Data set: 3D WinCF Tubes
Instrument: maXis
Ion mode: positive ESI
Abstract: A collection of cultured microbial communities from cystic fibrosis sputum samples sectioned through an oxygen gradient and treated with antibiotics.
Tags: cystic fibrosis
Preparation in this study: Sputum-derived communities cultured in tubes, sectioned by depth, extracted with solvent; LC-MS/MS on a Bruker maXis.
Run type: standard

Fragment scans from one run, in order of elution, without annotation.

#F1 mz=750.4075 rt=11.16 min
Big peaks, above 25% of base peak: 253.0695, 709.3799, 710.3849, 711.3800. Mid-size peaks, 5-25%: 163.0702, 184.0712, 409.3187, 605.5362, 712.3799, 747.5869.

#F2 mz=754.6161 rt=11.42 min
Big peaks, above 25% of base peak: 184.0709, 253.0693. Mid-size peaks, 5-25%: 181.0407, 185.0737, 191.0683, 271.0846, 383.2026, 710.4067, 711.3819, 712.3751.

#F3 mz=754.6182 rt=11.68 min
Big peaks, above 25% of base peak: 184.0720, 253.0697. Mid-size peaks, 5-25%: 183.9154, 185.0602, 190.0129, 209.0803, 211.7663, 254.0766, 271.0787, 552.5253.

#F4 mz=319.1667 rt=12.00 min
Big peaks, above 25% of base peak: 214.1170, 319.1650. Mid-size peaks, 5-25%: 123.0852, 127.0848, 212.1052, 213.1103, 236.0958, 237.1086, 253.1314, 304.1482.

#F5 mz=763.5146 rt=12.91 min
Big peaks, above 25% of base peak: 101.0652, 102.0700, 124.9913, 184.0705, 185.0701. Mid-size peaks, 5-25%: 98.9790, 117.0882, 186.0730, 200.1142, 760.5853.

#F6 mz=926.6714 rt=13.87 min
Big peaks, above 25% of base peak: 922.0095, 923.0098. Mid-size peaks, 5-25%: 637.7951, 924.0083. Small peaks, below 5%: 633.9755, 746.6069, 762.6993, 808.8541, 857.3945, 907.0021.
